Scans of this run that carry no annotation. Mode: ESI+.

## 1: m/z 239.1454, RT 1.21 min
> 89.0576 [0.21]
> 111.0437 [0.49]
> 117.0879 [0.47]
> 163.0719 [1.00]
> 166.0607 [0.33]
> 186.9263 [0.26]
> 214.9861 [0.30]
> 222.0860 [0.44]
> 222.2104 [0.42]
> 223.1211 [0.36]

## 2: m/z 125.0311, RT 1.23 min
> 107.0857 [0.15]
> 125.0316 [1.00]

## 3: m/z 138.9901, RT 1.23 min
> 84.9562 [0.36]
> 91.0517 [0.44]
> 93.0409 [0.36]
> 93.0697 [0.41]
> 95.0575 [0.56]
> 96.9567 [0.45]
> 102.9676 [1.00]
> 119.9608 [0.41]
> 120.9805 [0.86]
> 138.9922 [0.31]

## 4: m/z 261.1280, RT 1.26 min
> 129.0631 [0.78]
> 181.0935 [0.85]
> 216.8877 [1.00]
> 217.1425 [0.91]
> 243.0569 [0.88]

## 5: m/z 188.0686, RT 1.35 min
> 109.0989 [0.34]
> 143.9983 [0.34]
> 144.0780 [0.33]
> 146.0596 [0.46]
> 158.9779 [0.39]
> 163.9643 [0.40]
> 164.0076 [0.28]
> 177.9984 [0.41]
> 183.9891 [0.45]
> 188.0714 [1.00]

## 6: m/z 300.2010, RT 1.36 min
> 85.1010 [0.82]
> 196.1230 [0.75]
> 201.9198 [0.82]
> 237.1858 [0.75]
> 241.1023 [0.68]
> 263.2425 [0.72]
> 282.8403 [0.52]
> 282.8938 [0.65]
> 283.1698 [1.00]
> 284.1826 [0.75]

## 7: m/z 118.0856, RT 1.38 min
> 106.1170 [0.13]
> 118.0861 [1.00]

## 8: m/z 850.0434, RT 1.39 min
> 284.8733 [0.32]
> 330.9681 [0.29]
> 401.0139 [0.37]
> 431.9431 [0.30]
> 474.3210 [0.30]
> 551.0123 [0.35]
> 772.2629 [0.35]
> 776.6778 [0.30]
> 807.9972 [1.00]
> 808.0132 [0.54]

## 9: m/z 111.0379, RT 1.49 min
> 83.0450 [0.59]
> 87.0060 [0.77]
> 99.0145 [1.00]

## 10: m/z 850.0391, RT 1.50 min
> 177.9799 [0.34]
> 248.9125 [0.34]
> 334.9804 [0.34]
> 340.9373 [0.43]
> 471.9906 [0.43]
> 523.9472 [0.38]
> 543.9841 [0.36]
> 807.8496 [0.34]
> 808.0037 [1.00]
> 850.0441 [0.51]

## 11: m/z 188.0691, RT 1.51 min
> 122.9779 [0.50]
> 123.1212 [0.55]
> 126.0904 [0.58]
> 143.9994 [0.58]
> 146.0576 [0.55]
> 162.0076 [1.00]
> 170.9588 [0.48]
> 171.1044 [0.53]
> 173.0942 [0.54]
> 188.0677 [0.80]

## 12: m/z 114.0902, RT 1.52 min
> 87.0784 [0.33]
> 96.0779 [0.51]
> 114.0909 [1.00]

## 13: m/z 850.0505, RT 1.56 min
> 175.9964 [0.31]
> 249.9015 [0.47]
> 299.9211 [0.30]
> 366.9144 [0.33]
> 538.8682 [0.39]
> 582.0020 [0.31]
> 675.9620 [0.59]
> 695.9895 [0.37]
> 807.9886 [1.00]
> 809.0236 [0.59]

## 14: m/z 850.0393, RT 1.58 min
> 243.9443 [0.28]
> 251.9924 [0.28]
> 528.7907 [0.29]
> 582.9373 [0.31]
> 641.9722 [0.32]
> 726.0135 [0.30]
> 729.3115 [0.31]
> 785.9410 [0.32]
> 801.6966 [0.38]
> 808.0148 [1.00]

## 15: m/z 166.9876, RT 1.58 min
> 99.1239 [0.29]
> 120.9777 [0.68]
> 130.9620 [0.83]
> 131.0709 [1.00]
> 144.0651 [0.92]
> 149.0199 [0.42]
> 150.0150 [0.73]
> 150.9677 [0.94]
> 151.0936 [0.85]
> 166.9870 [0.58]

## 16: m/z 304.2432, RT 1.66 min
> 111.1157 [1.00]
> 113.0650 [0.25]
> 116.0759 [0.41]
> 176.0703 [0.27]
> 199.1662 [0.72]
> 200.1723 [0.21]
> 206.9766 [0.36]
> 208.0132 [0.34]
> 236.8921 [0.35]

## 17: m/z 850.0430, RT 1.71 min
> 199.9810 [0.38]
> 255.9780 [0.47]
> 301.9833 [0.39]
> 325.9028 [0.48]
> 390.9386 [0.48]
> 476.8834 [0.42]
> 675.9827 [0.58]
> 807.9957 [1.00]
> 808.9797 [0.44]
> 832.0532 [0.45]

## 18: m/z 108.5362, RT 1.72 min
> 95.5098 [0.48]
> 98.5094 [1.00]
> 98.5271 [0.52]
> 99.5262 [0.55]
> 100.6100 [0.19]

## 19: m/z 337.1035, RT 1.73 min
> 89.0559 [1.00]
> 101.0571 [0.70]
> 230.8333 [0.18]
> 277.0629 [0.68]
> 279.0585 [0.62]
> 317.1732 [0.56]
> 319.1270 [0.83]
> 334.9405 [0.90]

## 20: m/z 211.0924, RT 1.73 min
> 105.0356 [0.33]
> 133.0802 [0.51]
> 149.0546 [0.77]
> 150.8921 [0.26]
> 151.0924 [0.33]
> 168.1116 [0.36]
> 169.9648 [0.29]
> 175.0904 [0.51]
> 192.9401 [0.30]
> 195.1176 [1.00]

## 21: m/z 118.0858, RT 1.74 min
> 100.9532 [0.23]
> 118.0869 [1.00]

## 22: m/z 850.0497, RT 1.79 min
> 153.9871 [0.23]
> 384.8856 [0.35]
> 432.9356 [0.27]
> 436.9447 [0.25]
> 545.9611 [0.26]
> 558.0298 [0.29]
> 578.1190 [0.25]
> 725.8531 [0.23]
> 744.9043 [0.24]
> 808.0021 [1.00]

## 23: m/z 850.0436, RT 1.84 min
> 297.9207 [0.33]
> 588.0798 [0.23]
> 592.0106 [0.22]
> 592.3105 [0.23]
> 610.8284 [0.21]
> 624.0073 [0.25]
> 711.7029 [0.24]
> 777.3544 [0.27]
> 807.9995 [1.00]
> 809.0254 [0.23]

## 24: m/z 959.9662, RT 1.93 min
> 125.0300 [0.25]
> 158.9553 [0.21]
> 226.1036 [0.22]
> 534.9848 [0.20]
> 548.8773 [0.23]
> 594.6834 [0.29]
> 742.4592 [0.22]
> 804.8801 [0.30]
> 957.9894 [0.27]
> 959.9678 [1.00]

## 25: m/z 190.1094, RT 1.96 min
> 80.9479 [0.29]
> 122.0581 [0.35]
> 125.0545 [0.29]
> 138.9807 [0.23]
> 139.0721 [0.30]
> 143.0172 [0.31]
> 154.9655 [0.25]
> 155.0744 [0.33]
> 162.0042 [1.00]
> 175.0903 [0.24]

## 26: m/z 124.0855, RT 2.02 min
> 88.9528 [0.73]
> 100.0386 [0.29]
> 107.0715 [1.00]
> 124.0850 [0.96]

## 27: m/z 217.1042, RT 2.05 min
> 105.0691 [0.44]
> 109.0678 [0.39]
> 144.0842 [0.41]
> 147.0391 [0.31]
> 155.1042 [0.46]
> 156.0787 [0.36]
> 183.1036 [1.00]
> 184.1025 [0.30]
> 201.1093 [0.46]
> 217.1078 [0.71]

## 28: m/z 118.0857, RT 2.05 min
> 116.9632 [0.20]
> 117.0503 [0.17]
> 117.0848 [0.12]
> 118.0418 [0.17]
> 118.0863 [1.00]

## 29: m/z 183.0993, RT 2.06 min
> 97.9670 [0.32]
> 99.0448 [0.31]
> 123.0838 [0.37]
> 125.9841 [0.32]
> 139.0838 [0.31]
> 141.9540 [0.32]
> 142.0488 [0.32]
> 157.0288 [0.33]
> 159.9661 [1.00]
> 183.1022 [0.78]

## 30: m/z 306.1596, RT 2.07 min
> 111.1228 [0.69]
> 113.0608 [1.00]
> 120.1330 [0.40]
> 138.9690 [0.62]
> 187.2147 [0.43]
> 199.1684 [0.50]
> 200.1779 [0.49]
> 220.2502 [0.68]
> 289.2757 [0.46]
> 306.1590 [0.73]

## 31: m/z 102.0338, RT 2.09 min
> 80.1415 [0.29]
> 88.0234 [0.54]
> 90.5234 [0.36]
> 97.0223 [1.00]
> 97.1938 [0.32]
> 99.5282 [0.47]
> 99.5778 [0.25]

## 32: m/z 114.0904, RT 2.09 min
> 105.1629 [0.05]
> 114.0901 [1.00]

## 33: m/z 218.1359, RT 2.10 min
> 99.0429 [0.32]
> 111.1036 [0.29]
> 123.0839 [0.12]
> 165.0900 [0.16]
> 183.0993 [1.00]
> 194.9834 [0.20]
> 199.0994 [0.25]
> 201.1112 [0.18]
> 201.1439 [0.08]
> 208.1137 [0.16]

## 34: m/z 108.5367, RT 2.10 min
> 87.0029 [0.61]
> 98.5099 [1.00]
> 99.5262 [0.40]
> 101.7859 [0.11]

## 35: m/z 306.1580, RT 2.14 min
> 109.0615 [0.76]
> 111.1169 [1.00]
> 199.1722 [1.00]
> 200.1685 [0.66]
> 232.1853 [0.72]
> 245.0853 [0.66]
> 257.0097 [0.73]
> 268.2462 [0.84]
> 269.1456 [0.89]
> 304.2158 [0.64]

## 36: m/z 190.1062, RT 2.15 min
> 118.0850 [0.25]
> 119.0894 [0.28]
> 129.0858 [0.26]
> 137.0632 [0.20]
> 144.1023 [1.00]
> 146.1726 [0.22]
> 167.9647 [0.40]
> 172.0914 [0.52]
> 173.1178 [0.24]
> 190.1026 [0.57]

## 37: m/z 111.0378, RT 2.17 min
> 98.5113 [1.00]
> 99.5301 [0.51]

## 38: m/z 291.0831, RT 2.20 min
> 119.0808 [0.45]
> 123.0423 [1.00]
> 124.0428 [0.40]
> 124.0716 [0.45]
> 139.0357 [0.80]
> 160.0627 [0.50]
> 165.0659 [0.66]
> 237.1063 [0.44]
> 238.1206 [0.39]
> 258.1711 [0.45]

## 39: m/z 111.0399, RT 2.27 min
> 96.0058 [1.00]
> 99.0131 [0.95]
> 100.9652 [0.50]

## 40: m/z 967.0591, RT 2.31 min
> 156.0812 [0.32]
> 371.0539 [0.32]
> 501.1594 [0.69]
> 523.0378 [0.36]
> 530.1635 [0.37]
> 608.1490 [0.37]
> 733.1720 [0.35]
> 747.1092 [0.52]
> 798.1663 [0.47]
> 922.0186 [1.00]

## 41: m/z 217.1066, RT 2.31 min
> 80.9479 [0.55]
> 101.0592 [0.41]
> 123.0794 [0.50]
> 129.1017 [0.42]
> 145.0619 [0.47]
> 163.1433 [0.38]
> 181.0870 [0.49]
> 193.9798 [0.36]
> 217.1033 [1.00]

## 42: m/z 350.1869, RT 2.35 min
> 151.1023 [0.26]
> 153.0537 [0.18]
> 171.0682 [0.17]
> 262.2407 [0.23]
> 276.1216 [0.20]
> 289.0867 [0.20]
> 297.1255 [0.17]
> 322.7135 [0.17]
> 334.2389 [0.20]
> 350.1913 [1.00]

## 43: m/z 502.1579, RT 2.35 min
> 240.0204 [0.30]
> 244.1403 [0.34]
> 273.1033 [0.40]
> 314.1043 [0.36]
> 337.0980 [0.30]
> 410.8474 [0.36]
> 420.8605 [0.35]
> 460.1120 [0.45]
> 499.1038 [0.29]
> 502.1555 [1.00]

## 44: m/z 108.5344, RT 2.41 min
> 96.0059 [0.51]
> 98.5107 [1.00]
> 99.0152 [0.52]
> 106.5188 [0.60]

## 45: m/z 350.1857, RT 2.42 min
> 116.0352 [0.41]
> 183.0654 [0.38]
> 201.0142 [0.50]
> 211.0318 [0.58]
> 250.9366 [0.46]
> 271.1747 [0.46]
> 287.1092 [0.43]
> 290.9722 [0.34]
> 293.1364 [0.43]
> 350.1819 [1.00]

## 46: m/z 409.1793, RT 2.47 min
> 123.0441 [0.35]
> 195.0611 [0.27]
> 211.2282 [0.25]
> 219.2042 [0.26]
> 241.1364 [0.23]
> 274.0336 [0.29]
> 283.1348 [0.20]
> 335.0933 [0.22]
> 350.2466 [0.30]
> 409.1762 [1.00]

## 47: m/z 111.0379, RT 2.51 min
> 79.0154 [0.29]
> 87.0024 [0.50]
> 88.0234 [0.30]
> 90.9438 [0.18]
> 96.0078 [0.17]
> 99.0132 [1.00]
> 100.0368 [0.34]
> 108.0158 [0.38]

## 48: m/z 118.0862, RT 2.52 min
> 117.9878 [0.42]
> 118.0859 [1.00]
> 118.4785 [0.08]

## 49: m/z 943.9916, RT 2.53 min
> 179.0929 [0.14]
> 244.9733 [0.12]
> 291.0896 [0.13]
> 371.1687 [0.12]
> 398.1332 [0.13]
> 657.1519 [0.13]
> 748.9412 [0.15]
> 858.8096 [0.12]
> 885.6163 [0.13]
> 943.9927 [1.00]

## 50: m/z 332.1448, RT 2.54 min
> 107.0694 [0.36]
> 127.1193 [0.32]
> 149.0604 [1.00]
> 149.1365 [0.31]
> 167.0667 [0.32]
> 243.0387 [0.31]
> 255.2185 [0.34]
> 258.8711 [0.30]
> 281.1912 [0.30]
> 315.1936 [0.42]

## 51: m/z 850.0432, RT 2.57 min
> 172.0861 [0.26]
> 190.0186 [0.27]
> 430.1190 [0.27]
> 467.1871 [0.52]
> 471.9820 [0.27]
> 562.1935 [0.27]
> 579.2426 [0.26]
> 606.2087 [0.27]
> 611.6392 [0.28]
> 807.9951 [1.00]

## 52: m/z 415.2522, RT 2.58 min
> 89.0583 [0.82]
> 133.0851 [0.85]
> 134.0912 [0.15]
> 177.1121 [0.76]
> 179.1133 [0.18]
> 221.1396 [0.22]
> 265.1506 [0.15]
> 316.0555 [0.15]
> 371.2272 [0.28]
> 415.2544 [1.00]

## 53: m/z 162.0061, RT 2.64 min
> 125.9855 [1.00]
> 143.9792 [0.34]
> 146.0524 [0.42]
> 162.0071 [0.53]

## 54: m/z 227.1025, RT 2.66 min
> 154.1278 [0.22]
> 161.0613 [0.52]
> 167.0616 [0.18]
> 184.9828 [0.19]
> 205.0364 [0.15]
> 207.0542 [0.24]
> 211.1387 [0.16]
> 224.0875 [0.17]
> 225.1363 [0.26]
> 227.1039 [1.00]

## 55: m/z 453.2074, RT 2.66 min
> 123.0419 [0.15]
> 155.0571 [0.19]
> 162.0760 [0.21]
> 165.0532 [0.18]
> 167.0744 [0.17]
> 235.9873 [0.15]
> 243.8979 [0.24]
> 308.1361 [0.19]
> 384.6946 [0.18]
> 453.2071 [1.00]

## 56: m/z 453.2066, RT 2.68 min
> 236.1675 [0.31]
> 241.1241 [0.31]
> 310.9692 [0.28]
> 340.1891 [0.34]
> 350.6895 [0.25]
> 360.1978 [0.35]
> 392.1071 [0.30]
> 397.9271 [0.25]
> 401.1684 [0.25]
> 453.2082 [1.00]

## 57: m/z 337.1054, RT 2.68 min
> 95.0499 [1.00]
> 151.0973 [0.69]
> 167.0719 [0.66]
> 209.1157 [0.55]
> 261.0603 [0.85]
> 301.1826 [0.75]
> 305.1562 [0.78]
> 335.2244 [0.60]

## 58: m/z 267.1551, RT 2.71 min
> 137.0936 [0.27]
> 158.1019 [0.32]
> 172.9688 [0.34]
> 175.0957 [0.41]
> 195.9478 [0.24]
> 214.1186 [0.23]
> 231.1160 [0.53]
> 233.1298 [0.31]
> 243.0232 [0.28]
> 267.1556 [1.00]

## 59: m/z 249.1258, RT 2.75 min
> 117.0869 [0.43]
> 175.0404 [0.42]
> 185.1180 [0.55]
> 188.0807 [0.75]
> 189.9885 [0.52]
> 203.0458 [0.53]
> 213.1074 [1.00]
> 227.1002 [0.55]
> 231.0508 [0.50]
> 239.0910 [0.55]

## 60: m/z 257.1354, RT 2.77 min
> 121.1002 [0.14]
> 139.0814 [0.18]
> 144.8966 [0.14]
> 198.0318 [0.14]
> 199.1440 [0.13]
> 204.8910 [0.17]
> 205.1273 [0.18]
> 217.1397 [0.17]
> 239.1482 [0.16]
> 257.1344 [1.00]

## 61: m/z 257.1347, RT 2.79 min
> 82.0317 [0.15]
> 99.0408 [0.16]
> 121.0630 [0.18]
> 151.0776 [0.15]
> 181.1204 [0.13]
> 189.1044 [0.11]
> 197.0818 [0.14]
> 221.1479 [0.12]
> 239.1400 [0.12]
> 257.1353 [1.00]

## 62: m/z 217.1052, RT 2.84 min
> 111.0409 [0.51]
> 132.8557 [0.29]
> 139.1121 [0.35]
> 144.0176 [0.27]
> 148.9813 [0.40]
> 165.0916 [0.31]
> 173.0799 [0.50]
> 186.0742 [0.30]
> 199.1247 [0.27]
> 217.1042 [1.00]

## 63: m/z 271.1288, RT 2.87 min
> 137.0378 [0.24]
> 165.0661 [0.24]
> 166.0894 [0.21]
> 179.0213 [0.25]
> 188.0891 [0.25]
> 189.0473 [0.24]
> 191.0150 [0.20]
> 237.2229 [0.23]
> 249.1176 [0.45]
> 271.1318 [1.00]

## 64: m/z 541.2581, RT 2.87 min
> 156.0963 [0.33]
> 189.0894 [0.36]
> 203.1055 [0.33]
> 219.0993 [0.61]
> 220.1044 [0.46]
> 231.9070 [0.34]
> 310.1707 [0.35]
> 313.1468 [0.32]
> 340.1858 [0.40]
> 541.2625 [1.00]

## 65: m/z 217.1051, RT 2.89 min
> 97.0998 [0.42]
> 112.0548 [0.82]
> 139.1074 [0.40]
> 173.0787 [1.00]
> 174.0687 [0.45]
> 174.0975 [0.64]
> 183.0951 [0.44]
> 183.1166 [0.34]
> 198.0069 [0.60]
> 201.1439 [0.43]

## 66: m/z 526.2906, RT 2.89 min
> 139.0792 [0.47]
> 187.1414 [0.35]
> 189.0882 [0.40]
> 295.0797 [0.41]
> 345.1461 [0.42]
> 368.1722 [0.34]
> 451.4708 [0.37]
> 512.2057 [0.40]
> 523.9885 [0.38]
> 526.2944 [1.00]

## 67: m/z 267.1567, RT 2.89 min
> 139.1074 [0.23]
> 141.0909 [0.20]
> 187.0707 [0.18]
> 197.0514 [0.27]
> 206.8766 [0.21]
> 224.9544 [0.20]
> 229.1932 [0.17]
> 249.1511 [0.24]
> 251.1655 [0.23]
> 267.1542 [1.00]

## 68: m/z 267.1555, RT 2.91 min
> 117.0803 [0.22]
> 161.1004 [0.21]
> 179.1061 [0.24]
> 187.1139 [0.21]
> 188.0178 [0.20]
> 193.1470 [0.20]
> 204.0808 [0.20]
> 249.1664 [0.16]
> 263.1778 [0.22]
> 267.1535 [1.00]

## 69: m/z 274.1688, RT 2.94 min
> 89.0589 [0.49]
> 102.0669 [0.60]
> 121.0607 [0.50]
> 155.0921 [0.44]
> 164.1042 [1.00]
> 167.1025 [0.44]
> 168.1036 [0.58]
> 195.1469 [0.57]
> 241.1485 [0.46]
> 257.1720 [0.49]

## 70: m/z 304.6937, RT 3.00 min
> 89.0611 [0.40]
> 111.1209 [0.31]
> 133.0851 [1.00]
> 155.0946 [0.24]
> 177.1091 [0.37]
> 181.0457 [0.23]
> 208.1280 [0.23]
> 221.1385 [0.29]
> 269.1522 [0.22]
> 296.1792 [0.35]

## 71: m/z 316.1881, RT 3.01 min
> 89.0587 [0.36]
> 133.0825 [0.43]
> 178.1127 [0.31]
> 188.1017 [1.00]
> 196.1121 [0.29]
> 210.1174 [0.25]
> 221.0979 [0.25]
> 221.1353 [0.25]
> 244.1557 [0.34]
> 280.9714 [0.24]

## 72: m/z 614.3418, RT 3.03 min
> 119.0830 [0.09]
> 183.0978 [0.08]
> 230.0790 [0.09]
> 267.1568 [0.08]
> 285.1187 [0.11]
> 417.1046 [0.08]
> 507.1075 [0.09]
> 611.3956 [0.17]
> 612.3447 [0.09]
> 614.3428 [1.00]

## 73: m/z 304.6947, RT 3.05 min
> 111.1165 [0.61]
> 113.0651 [0.52]
> 133.0849 [1.00]
> 155.1043 [0.52]
> 164.1046 [0.54]
> 171.1020 [0.51]
> 175.1142 [0.48]
> 182.9957 [0.48]
> 199.1698 [0.57]
> 296.1920 [0.61]

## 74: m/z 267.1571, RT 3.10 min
> 109.0615 [0.17]
> 118.0935 [0.25]
> 167.1077 [0.16]
> 171.0965 [0.18]
> 189.1208 [0.17]
> 213.1073 [0.17]
> 221.0711 [0.20]
> 221.1095 [0.17]
> 246.1507 [0.19]
> 267.1548 [1.00]

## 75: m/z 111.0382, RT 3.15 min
> 88.0308 [1.00]
> 93.9176 [0.28]

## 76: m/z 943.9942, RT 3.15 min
> 251.0217 [0.25]
> 345.1350 [0.27]
> 361.1682 [0.30]
> 467.1017 [0.27]
> 603.2066 [0.31]
> 604.1961 [0.38]
> 765.1539 [0.35]
> 845.9313 [0.35]
> 912.7274 [0.26]
> 944.0056 [1.00]

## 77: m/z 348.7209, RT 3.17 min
> 89.0594 [1.00]
> 133.0873 [0.91]
> 134.0898 [0.38]
> 155.0972 [0.49]
> 177.1113 [0.60]
> 199.1258 [0.77]
> 310.0801 [0.55]
> 312.1289 [0.50]
> 340.2122 [0.51]
> 340.7155 [0.46]

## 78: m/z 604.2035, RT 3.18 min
> 163.0772 [0.17]
> 181.0483 [0.33]
> 197.0736 [0.17]
> 249.0757 [0.16]
> 309.0860 [0.17]
> 345.1866 [0.18]
> 347.8213 [0.21]
> 441.1481 [0.21]
> 534.2128 [0.19]
> 604.2061 [1.00]

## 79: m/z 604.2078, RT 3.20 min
> 131.0881 [0.69]
> 179.0665 [0.75]
> 224.0907 [0.79]
> 233.1043 [0.70]
> 272.0169 [0.74]
> 343.1363 [0.80]
> 419.1371 [0.73]
> 545.1213 [0.69]
> 593.5455 [0.73]
> 604.1992 [1.00]

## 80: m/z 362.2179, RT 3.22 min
> 102.0850 [0.54]
> 110.1021 [0.55]
> 124.0813 [0.65]
> 133.0844 [0.90]
> 155.0981 [0.74]
> 163.0732 [1.00]
> 177.1087 [0.64]
> 181.0526 [0.54]
> 287.6823 [0.59]
> 327.1708 [0.75]

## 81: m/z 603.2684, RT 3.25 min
> 99.0725 [0.88]
> 111.0805 [0.88]
> 140.0632 [0.70]
> 191.0670 [0.84]
> 197.0820 [0.70]
> 305.0972 [0.91]
> 307.1633 [0.73]
> 361.1378 [0.74]
> 415.1487 [0.72]
> 440.9014 [1.00]

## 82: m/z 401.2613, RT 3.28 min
> 89.0584 [0.92]
> 133.0860 [0.77]
> 177.1099 [1.00]
> 210.1172 [0.38]
> 221.1372 [0.59]
> 243.1507 [0.40]
> 265.1646 [0.72]
> 384.2307 [0.63]
> 384.7357 [0.65]
> 392.7490 [0.48]

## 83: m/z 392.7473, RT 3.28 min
> 89.0613 [0.34]
> 133.0837 [1.00]
> 133.1054 [0.35]
> 149.0296 [0.40]
> 173.0785 [0.31]
> 196.0729 [0.31]
> 199.1216 [0.30]
> 220.1381 [0.49]
> 231.1534 [0.32]
> 384.2355 [0.40]

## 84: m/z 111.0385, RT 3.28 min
> 98.5113 [1.00]
> 99.9748 [0.35]

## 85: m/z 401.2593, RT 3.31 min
> 167.1103 [0.69]
> 232.0307 [0.50]
> 263.1618 [0.50]
> 264.1302 [0.44]
> 275.0776 [0.55]
> 297.0257 [0.44]
> 331.7028 [0.48]
> 347.1873 [0.42]
> 349.1987 [1.00]
> 367.1884 [0.43]

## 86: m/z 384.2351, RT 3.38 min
> 173.0840 [0.24]
> 183.1485 [1.00]
> 183.2244 [0.25]
> 184.1475 [0.25]
> 205.1278 [0.30]
> 329.0476 [0.23]
> 365.2398 [0.22]
> 365.2945 [0.21]
> 382.2659 [0.25]
> 384.2395 [0.54]

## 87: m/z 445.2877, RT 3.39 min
> 89.0579 [0.59]
> 102.0671 [0.33]
> 110.0647 [0.35]
> 133.0841 [0.80]
> 177.1125 [0.32]
> 199.1253 [0.40]
> 221.1395 [0.35]
> 233.0766 [1.00]
> 243.1523 [0.38]
> 428.2471 [0.36]

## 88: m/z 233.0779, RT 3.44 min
> 151.0705 [0.95]
> 167.9520 [0.28]
> 169.1237 [0.50]
> 173.0814 [0.21]
> 192.9513 [0.11]
> 203.0800 [0.26]
> 215.1161 [0.50]
> 217.1109 [0.24]
> 233.0752 [1.00]

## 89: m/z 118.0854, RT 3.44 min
> 118.0354 [0.23]
> 118.0863 [1.00]

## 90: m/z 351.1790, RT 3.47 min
> 123.0860 [0.38]
> 151.0386 [0.31]
> 165.1528 [0.36]
> 176.0175 [0.34]
> 189.1209 [0.31]
> 191.1026 [0.39]
> 249.0318 [0.38]
> 251.1222 [0.34]
> 273.0373 [0.40]
> 351.1765 [1.00]

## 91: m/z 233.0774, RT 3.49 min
> 125.0989 [0.66]
> 172.0259 [0.61]
> 174.1918 [0.33]
> 183.0815 [1.00]
> 199.0936 [0.50]
> 215.1320 [0.67]
> 217.1076 [0.45]

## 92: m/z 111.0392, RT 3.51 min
> 79.0136 [0.48]
> 88.0234 [0.50]
> 89.0184 [0.43]
> 92.0257 [0.39]
> 96.0098 [1.00]
> 97.0263 [0.66]
> 99.0053 [0.52]
> 100.0047 [0.16]
> 106.0311 [0.56]

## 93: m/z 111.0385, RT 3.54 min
> 86.9987 [0.13]
> 91.0234 [0.47]
> 97.0274 [1.00]
> 102.1071 [0.08]

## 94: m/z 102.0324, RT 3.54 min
> 79.0172 [0.50]
> 88.0231 [0.62]
> 97.0270 [0.51]
> 99.5296 [1.00]
> 100.4008 [0.17]
> 100.4526 [0.17]

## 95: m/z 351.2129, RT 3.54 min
> 143.1053 [0.36]
> 197.0487 [0.33]
> 235.0882 [0.67]
> 237.1123 [0.36]
> 249.1042 [0.42]
> 269.0644 [0.41]
> 277.1071 [0.36]
> 331.1533 [0.31]
> 349.1796 [0.37]
> 351.2150 [1.00]

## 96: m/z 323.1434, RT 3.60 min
> 123.1212 [0.52]
> 130.0883 [0.49]
> 133.0984 [0.35]
> 169.1208 [0.50]
> 177.0449 [0.32]
> 253.8799 [0.34]
> 255.9812 [0.36]
> 301.1168 [0.40]
> 321.1685 [0.40]
> 323.1482 [1.00]

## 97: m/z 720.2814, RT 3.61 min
> 109.0677 [0.16]
> 163.0712 [0.17]
> 181.0508 [1.00]
> 182.0510 [0.20]
> 333.9186 [0.18]
> 342.7787 [0.17]
> 344.0943 [0.18]
> 396.0175 [0.20]
> 467.9780 [0.17]
> 673.2598 [0.17]

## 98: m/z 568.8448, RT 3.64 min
> 139.0674 [0.43]
> 161.0576 [0.42]
> 184.0707 [0.43]
> 191.1411 [1.00]
> 194.0628 [0.47]
> 199.1245 [0.47]
> 255.1073 [0.55]
> 292.1071 [0.42]
> 398.1926 [0.42]
> 561.3643 [0.43]

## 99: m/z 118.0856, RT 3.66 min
> 118.0855 [1.00]
> 118.3596 [0.08]

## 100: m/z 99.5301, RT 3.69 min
> 89.0166 [1.00]

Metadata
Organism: Homo sapiens
Acquired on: maXis
Study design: Skin swabs from healthy volunteers were collected weekly over 9 weeks while beauty product use was stopped, then a set of common products was applied, then normal routines resumed. The study asks how personal care products change skin chemistry and how long their ingredients persist.
Sample: clinical group: healthy; material: skin swab, Face; time: week 1.5; treatment: no beauty products; method: C18 positive ESI, maXis Q-TOF
Study: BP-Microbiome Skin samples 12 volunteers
